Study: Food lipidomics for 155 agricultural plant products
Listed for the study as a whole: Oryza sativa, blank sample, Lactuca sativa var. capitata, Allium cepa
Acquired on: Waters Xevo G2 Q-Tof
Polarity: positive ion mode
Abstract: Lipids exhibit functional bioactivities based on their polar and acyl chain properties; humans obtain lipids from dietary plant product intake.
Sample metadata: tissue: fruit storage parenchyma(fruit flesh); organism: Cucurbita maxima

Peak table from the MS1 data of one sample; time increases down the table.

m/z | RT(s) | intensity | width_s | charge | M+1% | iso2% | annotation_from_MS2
754.5183 | 190 | 2.0e3 | 13 | 1 | 52 | - |
390.7747 | 190 | 1.9e3 | 9 | - | - | - |
966.6322 | 192 | 6.3e3 | 9 | 1 | 52 | - |
808.5530 | 192 | 6.0e3 | 9 | 1 | 54 | - |
591.4999 | 192 | 2.2e3 | 9 | - | - | - |
390.7790 | 192 | 1.7e3 | 10 | - | - | - |
629.4704 | 193 | 2.7e3 | 10 | 1 | 44 | - |
771.5316 | 193 | 2.5e3 | 9 | - | - | - |
756.5369 | 194 | 2.1e3 | 10 | - | - | - |
992.6480 | 194 | 1.2e4 | 5 | 1 | 62 | 19 |
790.5551 | 196 | 2.6e4 | 8 | 1 | 45 | 17 | C42H80NO10P [M+H]+
592.4513 | 196 | 8.3e3 | 7 | 1 | 29 | - |
976.6510 | 196 | 7.3e3 | 8 | 1 | 63 | - |
1279.7220 | 196 | 6.7e3 | 6 | - | - | - |
575.4287 | 196 | 5.0e3 | 4 | - | - | - |
395.3648 | 196 | 4.3e3 | 4 | 1 | 30 | - |
774.5591 | 197 | 3.5e4 | 10 | 1 | 42 | 12 |
585.4274 | 197 | 3.3e4 | 13 | 1 | 34 | - |
828.5778 | 197 | 3.1e4 | 7 | 1 | 52 | - |
584.4188 | 197 | 2.4e4 | 9 | 1 | 58 | - |
756.5490 | 197 | 4.6e3 | 8 | - | - | - |
589.4786 | 197 | 3.5e3 | 9 | - | - | - |
833.5277 | 197 | 3.4e3 | 8 | 1 | 29 | - |
759.5420 | 197 | 3.3e3 | 13 | 1 | 51 | - |
435.3451 | 199 | 8.3e4 | 6 | 1 | 30 | - |
816.5711 | 199 | 2.9e4 | 8 | 1 | 66 | 22 |
615.4959 | 199 | 2.6e4 | 9 | 1 | 38 | - |
338.3400 | 199 | 2.4e4 | 6 | - | - | - |
812.5818 | 199 | 1.7e4 | 10 | 1 | 59 | - |
714.5040 | 199 | 5.2e3 | 11 | - | - | - |
583.4112 | 199 | 3.3e3 | 10 | - | - | - |
731.4955 | 199 | 1.9e3 | 9 | - | - | - |
800.5745 | 201 | 4.5e4 | 10 | 1 | 50 | 13 |
777.5494 | 201 | 2.3e4 | 10 | 1 | 42 | 21 |
810.5670 | 201 | 1.5e4 | 11 | 1 | 48 | - |
594.4689 | 201 | 1.3e4 | 8 | 1 | 39 | - |
793.5482 | 201 | 1.1e4 | 11 | 1 | 59 | - |
577.4422 | 201 | 7.5e3 | 12 | - | - | - |
974.6352 | 201 | 5.9e3 | 12 | 1 | 58 | - |
631.4859 | 201 | 5.3e3 | 13 | - | - | - |
782.5653 | 201 | 4.4e3 | 12 | 1 | 46 | - |
613.4784 | 201 | 3.3e3 | 9 | - | - | - |
740.5182 | 201 | 1.8e3 | 8 | - | - | - |
461.3594 | 204 | 1.2e4 | 10 | - | - | - |
631.4928 | 204 | 5.8e3 | 11 | - | - | - |
1281.7371 | 206 | 2.0e4 | 5 | - | - | - |
804.5783 | 206 | 9.1e3 | 7 | - | - | - |
568.4239 | 207 | 2.8e4 | 12 | 1 | 52 | 16 |
551.4225 | 207 | 2.3e4 | 7 | 1 | 40 | - |
591.4945 | 207 | 8.6e3 | 7 | - | - | - |
191.1439 | 207 | 3.1e3 | 9 | - | - | - |
567.4166 | 207 | 1.8e3 | 14 | - | - | - |
830.5942 | 209 | 3.2e4 | 11 | 1 | 49 | 16 |
818.5838 | 209 | 6.5e3 | 13 | - | - | - |
803.5914 | 209 | 1.8e3 | 28 | - | - | - |
954.6110 | 211 | 7.3e4 | 8 | 1 | 54 | - |
617.5108 | 211 | 3.3e4 | 8 | 1 | 43 | - |
835.5363 | 211 | 1.6e4 | 8 | - | - | - |
814.5962 | 211 | 1.3e4 | 8 | - | - | - |
851.5438 | 211 | 6.1e3 | 8 | 1 | 23 | - |
797.5680 | 211 | 3.7e3 | 13 | - | - | - |
855.6214 | 211 | 3.7e3 | 11 | 1 | 50 | - |
769.5400 | 211 | 2.6e3 | 9 | - | - | - |
1118.6802 | 213 | 1.2e5 | 9 | - | - | - |
795.5575 | 213 | 1.2e4 | 10 | - | - | - |
633.5058 | 213 | 5.8e3 | 10 | - | - | - |
853.6113 | 213 | 3.2e3 | 10 | - | - | - |
786.5604 | 213 | 3.0e3 | 17 | - | - | - |
862.5568 | 213 | 2.6e3 | 9 | - | - | - |
840.5803 | 213 | 2.1e3 | 13 | - | - | - |
812.5828 | 215 | 1.5e4 | 8 | - | - | - |
614.4850 | 215 | 2.2e3 | 13 | - | - | - |
762.5244 | 216 | 2.9e4 | 6 | 1 | 49 | - | PG 34:3, C40H73O10P [M+NH4]+
573.4854 | 216 | 2.5e4 | 8 | 1 | 39 | - |
1282.7501 | 216 | 1.6e4 | 6 | - | - | - |
1284.7574 | 216 | 5.3e3 | 6 | - | - | - |
668.5324 | 216 | 2.1e3 | 12 | - | - | - |
745.4976 | 219 | 1.6e4 | 6 | 1 | 43 | - | C40H73O10P [M+H]+
463.3739 | 219 | 3.9e3 | 18 | - | - | - |
833.6120 | 219 | 2.0e3 | 14 | - | - | - |
956.6276 | 221 | 2.9e5 | 7 | 1 | 56 | 20 |
836.5470 | 221 | 2.9e4 | 12 | - | - | - |
1094.6788 | 221 | 2.3e4 | 9 | - | - | - |
777.5524 | 221 | 1.7e3 | 7 | - | - | - |
1120.6957 | 223 | 1.2e5 | 6 | 1 | 69 | 25 |
429.3710 | 223 | 3.2e4 | 9 | 1 | 32 | - |
463.3781 | 223 | 1.4e4 | 14 | - | - | - |
835.5318 | 223 | 1.3e4 | 14 | - | - | - |
589.4811 | 223 | 8.7e3 | 11 | 1 | 41 | - |
551.4247 | 223 | 5.1e3 | 6 | - | - | - |
666.5288 | 223 | 3.8e3 | 16 | 1 | 46 | - |
599.5031 | 223 | 1.7e3 | 23 | - | - | - |
640.5117 | 223 | 1.6e3 | 14 | - | - | - |
792.5580 | 225 | 8.5e4 | 6 | - | - | - |
714.5492 | 225 | 3.9e4 | 6 | - | - | - |
613.4788 | 225 | 1.5e4 | 6 | - | - | - |
615.4952 | 225 | 1.1e4 | 13 | 1 | 41 | - |
754.5372 | 225 | 3.6e3 | 13 | - | - | - |
691.5560 | 225 | 1.8e3 | 8 | - | - | - |
842.5988 | 225 | 1.8e3 | 17 | - | - | - |
780.5500 | 227 | 3.0e5 | 11 | 1 | 52 | - | PC 36:5, C44H78NO8P [M+H]+
764.5390 | 227 | 7.0e4 | 6 | 1 | 45 | - | PG 34:2, C40H75O10P [M+NH4]+
575.5004 | 227 | 5.8e4 | 6 | 1 | 45 | 8 |
747.5139 | 227 | 4.2e4 | 6 | - | - | - |
631.4975 | 227 | 2.5e3 | 13 | - | - | - |
876.5570 | 229 | 3.0e4 | 9 | - | - | - |
738.5036 | 229 | 1.6e4 | 9 | - | - | - |
784.5540 | 229 | 1.2e4 | 9 | 1 | 47 | 20 |
642.5283 | 229 | 1.9e3 | 19 | - | - | - |
742.5393 | 229 | 1.7e3 | 13 | - | - | - |
932.6271 | 231 | 9.6e4 | 7 | 1 | 56 | 18 |
591.4957 | 231 | 9.8e3 | 11 | - | - | - |
775.5555 | 231 | 2.8e3 | 7 | - | - | - |
1098.7103 | 231 | 2.3e3 | 7 | - | - | - |
810.5853 | 231 | 1.6e3 | 15 | - | - | - |
958.6448 | 234 | 3.0e5 | 9 | 1 | 57 | - |
902.5736 | 234 | 1.0e4 | 9 | - | - | - |
601.5178 | 234 | 1.7e3 | 17 | - | - | - |
1122.7144 | 236 | 4.5e4 | 9 | 1 | 70 | - |
551.5018 | 236 | 4.3e4 | 6 | - | - | - |
723.5167 | 236 | 1.7e4 | 6 | - | - | - |
617.5117 | 236 | 1.1e4 | 13 | 1 | 46 | - |
864.5832 | 236 | 8.7e3 | 6 | - | - | - |
976.7434 | 236 | 1.6e3 | 26 | 1 | 47 | - |
756.5513 | 238 | 3.3e5 | 10 | 1 | 48 | - | PC 34:3, C42H78NO8P [M+H]+
794.5755 | 238 | 2.2e5 | 6 | 1 | 51 | 15 |
714.5046 | 238 | 6.0e4 | 6 | 1 | 43 | 11 | PE 34:3, C39H72NO8P [M+H]+
615.4970 | 238 | 3.4e4 | 6 | 1 | 45 | - |
759.5585 | 238 | 1.0e4 | 8 | - | - | - |
835.6037 | 238 | 6.8e3 | 13 | - | - | - |
607.4887 | 238 | 2.6e3 | 8 | - | - | - |
597.4859 | 238 | 2.2e3 | 11 | - | - | - |
577.5178 | 240 | 1.2e5 | 6 | 1 | 41 | 10 |
766.5577 | 240 | 1.1e5 | 6 | 1 | 47 | 13 | PG 34:1, C40H77O10P [M+NH4]+
749.5315 | 240 | 6.4e4 | 6 | 1 | 46 | 15 |
1532.0924 | 240 | 1.4e4 | 6 | - | - | - |
1506.0819 | 240 | 8.2e3 | 8 | 1 | 55 | - |
1534.1092 | 240 | 3.0e3 | 11 | - | - | - |
1543.0976 | 240 | 2.7e3 | 6 | - | - | - |
863.5660 | 240 | 2.6e3 | 8 | - | - | - |
1545.1004 | 240 | 1.6e3 | 11 | - | - | - |
782.5673 | 242 | 4.2e5 | 11 | 1 | 48 | 15 |
934.6457 | 242 | 1.4e5 | 7 | 1 | 54 | 18 |
878.5734 | 242 | 4.3e4 | 9 | 1 | 52 | 20 |
741.5265 | 242 | 1.3e4 | 13 | - | - | - |
755.5615 | 242 | 2.3e3 | 13 | - | - | - |
733.5450 | 244 | 2.3e3 | 17 | - | - | - |
840.6220 | 244 | 2.0e3 | 13 | - | - | - |
960.6601 | 247 | 2.2e5 | 7 | 1 | 58 | 21 |
732.5547 | 247 | 8.1e3 | 9 | - | - | - |
812.5930 | 247 | 3.8e3 | 13 | - | - | - |
763.5542 | 247 | 2.6e3 | 15 | - | - | - |
770.5748 | 249 | 7.3e4 | 9 | 1 | 49 | - |
592.5023 | 249 | 5.6e3 | 15 | - | - | - |
811.6052 | 249 | 4.1e3 | 13 | - | - | - |
758.5663 | 251 | 5.3e5 | 10 | 1 | 46 | 13 | C42H80NO8P [M+H]+
716.5193 | 251 | 1.1e5 | 6 | 1 | 45 | - | PE 34:2, C39H74NO8P [M+H]+
837.6167 | 251 | 7.0e3 | 6 | 1 | 52 | - |
619.5267 | 251 | 4.0e3 | 13 | - | - | - |
779.5689 | 251 | 3.7e3 | 23 | - | - | - |
816.6023 | 251 | 3.5e3 | 15 | - | - | - |
796.5900 | 253 | 2.9e5 | 8 | 1 | 50 | 16 |
617.5123 | 253 | 4.2e4 | 8 | - | - | - |
1575.1462 | 253 | 9.6e3 | 6 | - | - | - |
599.5020 | 253 | 6.1e3 | 8 | - | - | - |
1537.1263 | 253 | 4.1e3 | 13 | 1 | 123 | - |
816.6192 | 253 | 2.7e3 | 21 | 1 | 58 | - |
801.5549 | 253 | 2.3e3 | 15 | - | - | - |
1539.1442 | 253 | 2.0e3 | 6 | - | - | - |
335.2587 | 253 | 1.6e3 | 8 | - | - | - |
1543.1519 | 255 | 3.7e3 | 11 | - | - | - |
1569.1660 | 255 | 3.6e3 | 9 | - | - | - |
1564.1409 | 255 | 2.3e3 | 6 | - | - | - |
784.5821 | 257 | 5.1e5 | 11 | 1 | 48 | 14 |
936.6598 | 257 | 4.3e4 | 7 | 1 | 56 | - |
880.5886 | 257 | 3.5e4 | 9 | - | - | - | C45H87NO13P+
742.5360 | 257 | 3.2e4 | 9 | 1 | 42 | 11 | PE 36:3, C41H76NO8P [M+H]+
579.5331 | 257 | 2.8e4 | 7 | 1 | 43 | - |
768.5720 | 257 | 2.2e4 | 7 | - | - | - | PG 34:0, C40H79O10P [M+NH4]+
751.5446 | 257 | 1.3e4 | 7 | - | - | - |
882.5978 | 257 | 6.3e3 | 13 | - | - | - |
842.6342 | 257 | 4.7e3 | 12 | 1 | 56 | - |
753.5496 | 257 | 2.0e3 | 15 | - | - | - |
757.5617 | 259 | 5.0e3 | 8 | - | - | - |
962.6767 | 261 | 1.1e5 | 10 | 1 | 60 | 19 |
430.3799 | 261 | 9.5e3 | 10 | - | - | - |
906.6062 | 261 | 7.7e3 | 10 | 1 | 54 | 15 |
429.3713 | 261 | 5.6e3 | 8 | - | - | - |
605.5471 | 261 | 3.3e3 | 12 | 1 | 32 | - |
958.7328 | 261 | 1.8e3 | 17 | 1 | 56 | - |
772.5914 | 263 | 1.2e5 | 12 | 1 | 50 | 15 |
313.2726 | 263 | 8.0e3 | 12 | - | - | - |
813.6222 | 263 | 6.3e3 | 8 | - | - | - |
575.5037 | 263 | 4.8e3 | 8 | - | - | - |
810.6012 | 263 | 3.4e3 | 14 | 1 | 68 | 37 |
760.5831 | 267 | 5.9e5 | 11 | 1 | 47 | 13 | PC 34:1, C42H82NO8P [M+H]+
798.6070 | 267 | 3.7e5 | 8 | 1 | 49 | 16 |
718.5362 | 267 | 8.2e4 | 8 | 1 | 47 | 12 | PE 34:1, C39H76NO8P [M+H]+
619.5302 | 267 | 4.5e4 | 6 | 1 | 39 | - |
601.5194 | 267 | 1.3e4 | 6 | - | - | - |
337.2735 | 267 | 8.4e3 | 10 | - | - | - |
1478.1173 | 267 | 7.4e3 | 6 | - | - | - |
339.2884 | 267 | 7.2e3 | 8 | - | - | - |
1541.1529 | 267 | 5.2e3 | 8 | 1 | 91 | 56 |
840.6336 | 267 | 3.6e3 | 10 | - | - | - |
818.6390 | 267 | 2.7e3 | 11 | - | - | - |
1521.1691 | 269 | 4.0e3 | 9 | - | - | - |
1504.1328 | 269 | 3.9e3 | 9 | - | - | - |
1567.1770 | 269 | 2.2e3 | 7 | - | - | - |
257.1892 | 269 | 1.6e3 | 17 | - | - | - |
786.5991 | 271 | 6.4e5 | 11 | 1 | 47 | 14 | C44H85NO8P+
1572.1947 | 271 | 1.4e4 | 8 | - | - | - |
1546.1786 | 271 | 1.1e4 | 10 | 1 | 104 | 51 |
744.5533 | 274 | 1.7e4 | 8 | 1 | 49 | 11 |
632.5256 | 276 | 6.2e3 | 9 | - | - | - |
844.6554 | 276 | 4.9e3 | 13 | - | - | - |
808.5841 | 276 | 2.2e3 | 9 | 1 | 47 | 16 |
787.4932 | 277 | 1.7e3 | 15 | - | - | - |
960.7500 | 278 | 3.2e3 | 8 | 1 | 25 | - |
774.6065 | 280 | 8.9e4 | 8 | 1 | 46 | 14 |
595.5299 | 280 | 1.4e4 | 6 | - | - | - |
537.5347 | 280 | 1.0e4 | 6 | 1 | 35 | - |
812.6183 | 280 | 5.5e3 | 12 | 1 | 57 | - |
780.5653 | 280 | 4.1e3 | 10 | - | - | - |
964.6847 | 280 | 3.1e3 | 8 | - | - | - |
577.5182 | 280 | 3.0e3 | 10 | - | - | - |
908.6257 | 282 | 2.7e3 | 6 | - | - | - |
965.7023 | 282 | 2.5e3 | 5 | - | - | - |
779.5588 | 282 | 2.1e3 | 16 | - | - | - |
800.6232 | 284 | 3.5e5 | 8 | 1 | 50 | 16 |
621.5453 | 284 | 4.6e4 | 6 | 1 | 42 | 9 | C39H72O5 [M+H]+
339.2893 | 284 | 2.4e4 | 8 | 1 | 16 | - |
841.6515 | 284 | 1.3e4 | 6 | - | - | - |
958.7365 | 284 | 2.0e3 | 14 | - | - | - |
917.7108 | 284 | 2.0e3 | 12 | - | - | - |
805.5815 | 286 | 7.3e3 | 12 | 1 | 54 | - |
916.7200 | 286 | 3.2e3 | 12 | - | - | - |
604.5379 | 286 | 2.8e3 | 8 | - | - | - |
962.7698 | 286 | 2.6e3 | 16 | - | - | - |
608.5244 | 288 | 1.6e4 | 9 | 1 | 42 | 10 |
942.7394 | 288 | 6.7e3 | 14 | 1 | 70 | - |
847.6770 | 288 | 1.9e3 | 9 | 1 | 67 | - |
573.4858 | 290 | 6.3e3 | 9 | - | - | - |
591.4983 | 290 | 4.9e3 | 9 | - | - | - |
873.6973 | 290 | 3.0e3 | 12 | 1 | 75 | - |
946.7776 | 290 | 2.4e3 | 8 | - | - | - |
816.6401 | 290 | 2.3e3 | 12 | - | - | - |
828.6170 | 290 | 1.9e3 | 18 | - | - | - |
634.5395 | 292 | 3.1e4 | 8 | 1 | 46 | 10 |
926.7472 | 292 | 3.7e3 | 9 | 1 | 49 | - |
826.6362 | 292 | 2.7e3 | 5 | 1 | 57 | - |
746.5694 | 293 | 8.7e3 | 6 | 1 | 43 | 10 |
617.5145 | 293 | 5.9e3 | 8 | 1 | 36 | - |
801.6153 | 293 | 3.3e3 | 5 | - | - | - |
639.4947 | 293 | 1.9e3 | 9 | 1 | 39 | - |
599.5023 | 294 | 5.8e3 | 5 | 1 | 41 | - |
934.7380 | 294 | 2.6e3 | 6 | 1 | 55 | - |
924.7270 | 295 | 2.1e3 | 11 | - | - | - |
918.7391 | 297 | 8.1e3 | 10 | 1 | 66 | 19 |
960.7536 | 297 | 4.6e3 | 10 | 1 | 54 | - |
788.6131 | 298 | 2.4e4 | 13 | 1 | 46 | 14 | PC 36:1, C44H86NO8P [M+H]+
986.7777 | 299 | 1.7e3 | 15 | - | - | - |
944.7526 | 300 | 1.4e4 | 8 | 1 | 68 | - |
814.6309 | 300 | 6.9e3 | 15 | 1 | 48 | - |
776.6222 | 300 | 6.0e3 | 6 | 1 | 43 | - |
849.6965 | 300 | 3.2e3 | 7 | 1 | 51 | - |
429.3719 | 300 | 2.2e3 | 11 | - | - | - |
902.7423 | 300 | 2.1e3 | 8 | 1 | 61 | - |
804.6291 | 300 | 1.9e3 | 11 | 1 | 72 | - |
663.4512 | 302 | 6.0e4 | 7 | 1 | 44 | 12 |
680.4784 | 302 | 1.2e4 | 7 | 1 | 53 | 13 | C42H67NO4P+
721.5046 | 302 | 1.1e4 | 9 | 1 | 46 | - |
610.5387 | 304 | 3.4e4 | 9 | 1 | 43 | 7 | C37H68O5 [M+NH4]+
875.7109 | 304 | 7.1e3 | 8 | 1 | 66 | 18 |
313.2711 | 304 | 3.9e3 | 8 | - | - | - |
802.6376 | 305 | 1.6e4 | 8 | 1 | 52 | - |
928.7599 | 305 | 4.7e3 | 10 | 1 | 68 | 27 |
807.5911 | 305 | 4.0e3 | 5 | - | - | - |
624.5581 | 305 | 2.1e3 | 8 | - | - | - |
936.7557 | 305 | 1.7e3 | 9 | 1 | 87 | - |
575.5013 | 306 | 2.0e4 | 6 | 1 | 36 | 10 |
615.4950 | 306 | 1.7e3 | 6 | - | - | - |
566.5698 | 308 | 4.0e3 | 6 | - | - | - |
337.2727 | 308 | 2.0e3 | 9 | - | - | - |
900.7215 | 308 | 1.7e3 | 13 | 1 | 67 | - |
339.2896 | 308 | 1.6e3 | 5 | - | - | - |
636.5540 | 309 | 4.7e4 | 10 | 1 | 44 | 11 | DG 36:3, C39H70O5 [M+NH4]+
920.7520 | 310 | 5.7e3 | 22 | 1 | 65 | - |
926.7394 | 310 | 4.5e3 | 13 | 1 | 72 | - |
962.7528 | 310 | 4.0e3 | 6 | 1 | 67 | - |
942.7375 | 310 | 3.6e3 | 16 | 1 | 54 | - |
891.7061 | 310 | 2.1e3 | 12 | 1 | 59 | - |
641.5134 | 311 | 3.2e3 | 8 | 1 | 39 | - |
601.5161 | 312 | 1.8e4 | 5 | 1 | 38 | 7 |
946.7687 | 313 | 1.0e4 | 23 | 1 | 63 | - |
619.5270 | 313 | 3.9e3 | 10 | 1 | 35 | - |
780.6353 | 313 | 3.0e3 | 6 | - | - | - |
784.5762 | 313 | 2.9e3 | 6 | - | - | - |
851.7131 | 314 | 3.4e3 | 7 | 1 | 71 | 16 |
844.6839 | 316 | 2.6e4 | 6 | 1 | 52 | 16 | C48H93NO10 [M+H]+
682.6333 | 316 | 2.8e3 | 5 | - | - | - |
798.6030 | 316 | 2.2e3 | 8 | 1 | 50 | - |
866.6706 | 316 | 1.9e3 | 6 | - | - | - |
877.7255 | 317 | 5.2e3 | 9 | 1 | 69 | - |
930.7692 | 317 | 2.8e3 | 9 | 1 | 62 | - |
806.6505 | 317 | 5.9e3 | 5 | 1 | 44 | 14 |
930.7793 | 317 | 3.2e3 | 6 | 1 | 53 | - |
962.6746 | 317 | 2.1e3 | 7 | - | - | - |
922.7544 | 317 | 2.0e3 | 11 | - | - | - |
782.5720 | 319 | 1.9e3 | 10 | 1 | 37 | - |
919.7357 | 320 | 2.1e3 | 3 | - | - | - |
964.7740 | 320 | 1.9e3 | 19 | - | - | - |
883.7052 | 320 | 1.7e3 | 4 | 1 | 47 | - |
553.4388 | 320 | 1.7e3 | 19 | - | - | - |
963.7758 | 320 | 2.1e3 | 4 | 1 | 89 | - |
852.6697 | 320 | 1.7e3 | 5 | 1 | 69 | 24 |
936.7544 | 320 | 1.8e3 | 6 | - | - | - |
775.6059 | 320 | 1.8e3 | 7 | - | - | - |
800.6546 | 321 | 2.2e3 | 5 | - | - | - |
922.7656 | 321 | 3.9e3 | 7 | - | - | - |
867.7051 | 321 | 1.7e3 | 8 | - | - | - |
774.6014 | 322 | 3.6e3 | 6 | - | - | - |
617.5131 | 322 | 2.5e3 | 9 | - | - | - |
313.2724 | 323 | 6.0e3 | 5 | 1 | 21 | - |
595.5283 | 323 | 5.2e3 | 6 | 1 | 44 | - |
902.7425 | 323 | 3.6e3 | 10 | - | - | - |
894.7339 | 323 | 2.0e3 | 5 | - | - | - |
926.7308 | 323 | 1.7e3 | 5 | - | - | - |
612.5546 | 323 | 4.4e4 | 8 | 1 | 44 | 11 | DG 34:1, C37H70O5 [M+NH4]+
909.7168 | 323 | 2.2e3 | 7 | 1 | 59 | 31 |
903.7548 | 324 | 2.2e3 | 6 | - | - | - |
893.7207 | 325 | 3.0e3 | 8 | - | - | - |
826.6757 | 325 | 2.6e3 | 5 | - | - | - |
552.5128 | 325 | 1.7e3 | 4 | - | - | - |
928.7579 | 326 | 6.3e3 | 9 | 1 | 53 | - |
552.4298 | 326 | 4.6e3 | 16 | - | - | - |
577.5179 | 327 | 3.1e4 | 5 | 1 | 27 | 8 |
919.7455 | 327 | 2.2e3 | 18 | - | - | - |
638.5704 | 328 | 7.3e4 | 9 | 1 | 42 | 10 | DG 36:2, C39H72O5 [M+NH4]+
339.2883 | 328 | 1.0e4 | 6 | 1 | 23 | - |
621.5433 | 328 | 5.7e3 | 8 | - | - | - |
942.7258 | 328 | 1.6e3 | 8 | - | - | - |
859.6978 | 330 | 2.4e3 | 7 | - | - | - |
852.6723 | 331 | 4.3e3 | 8 | 1 | 54 | - |
643.5280 | 331 | 3.2e3 | 12 | 1 | 43 | 11 |
846.6798 | 331 | 2.4e3 | 6 | 1 | 54 | - |
603.5332 | 332 | 4.1e4 | 5 | 1 | 42 | 10 |
782.6486 | 332 | 9.0e3 | 5 | - | - | - |
800.6165 | 332 | 6.9e3 | 6 | 1 | 49 | 13 |
922.7727 | 332 | 4.5e3 | 8 | 1 | 59 | - |
924.7258 | 332 | 3.2e3 | 25 | 1 | 73 | - |
754.6501 | 332 | 2.4e3 | 4 | 1 | 62 | - |
679.5845 | 333 | 2.6e3 | 4 | - | - | - |
764.6382 | 333 | 2.3e3 | 8 | 1 | 55 | 10 |
678.5659 | 333 | 2.1e3 | 4 | - | - | - |
964.6870 | 335 | 2.7e3 | 5 | 1 | 49 | 37 |
808.6657 | 337 | 1.3e4 | 5 | 1 | 47 | - |
948.7836 | 337 | 8.3e3 | 8 | 1 | 62 | - |
780.6698 | 337 | 3.3e3 | 6 | - | - | - |
593.5951 | 337 | 2.5e3 | 5 | 1 | 43 | - |
885.7161 | 337 | 3.1e3 | 7 | 1 | 52 | 22 |
906.7206 | 337 | 2.3e3 | 5 | - | - | - |
854.6845 | 338 | 1.4e4 | 5 | 1 | 51 | 18 |
790.6526 | 339 | 4.4e3 | 6 | 1 | 44 | 30 |
902.7397 | 340 | 2.4e3 | 3 | 1 | 49 | - |
907.7208 | 340 | 2.1e3 | 6 | - | - | - |
818.6829 | 340 | 1.9e3 | 6 | - | - | - |
904.7682 | 340 | 3.2e3 | 2 | 1 | 74 | - |
924.7816 | 340 | 6.1e3 | 7 | - | - | - |
682.6344 | 340 | 2.9e3 | 4 | 1 | 48 | - |
929.7476 | 340 | 2.3e3 | 4 | - | - | - |
906.7327 | 340 | 1.8e3 | 2 | - | - | - |
682.6281 | 341 | 3.0e3 | 2 | - | - | - |
904.7575 | 341 | 4.4e3 | 9 | - | - | - |
911.7324 | 341 | 5.2e3 | 6 | 1 | 69 | - |
893.7213 | 342 | 1.9e3 | 5 | - | - | - |
808.6587 | 342 | 1.6e3 | 2 | - | - | - |
876.7196 | 342 | 1.6e3 | 6 | - | - | - |
894.7285 | 342 | 2.2e3 | 8 | - | - | - |
966.8001 | 342 | 1.7e3 | 7 | - | - | - |
926.7532 | 342 | 4.4e3 | 2 | - | - | - |
905.7612 | 342 | 2.1e3 | 3 | - | - | - |
925.7775 | 343 | 2.9e3 | 2 | - | - | - |
950.8018 | 343 | 9.6e3 | 6 | 1 | 63 | 20 |
967.7818 | 343 | 2.1e3 | 8 | - | - | - |
873.7077 | 343 | 2.0e3 | 2 | 1 | 60 | - |
922.7637 | 344 | 1.6e3 | 5 | - | - | - |
962.7701 | 344 | 1.6e3 | 9 | - | - | - |
872.7155 | 344 | 4.1e3 | 4 | 1 | 45 | 29 |
990.7032 | 345 | 2.6e3 | 3 | 1 | 59 | 23 |
966.7841 | 345 | 1.9e3 | 2 | - | - | - |
962.7544 | 345 | 1.7e3 | 2 | - | - | - |
945.7549 | 345 | 3.0e3 | 3 | - | - | - |
826.6281 | 345 | 2.2e3 | 5 | - | - | - |
883.6985 | 345 | 2.1e3 | 6 | 1 | 57 | - |
842.6690 | 345 | 2.0e3 | 10 | - | - | - |
900.7283 | 345 | 6.2e3 | 6 | - | - | - |
916.7320 | 346 | 2.2e3 | 5 | 1 | 62 | - |
932.7781 | 346 | 2.1e3 | 2 | - | - | - |
971.7978 | 346 | 1.6e3 | 3 | - | - | - |
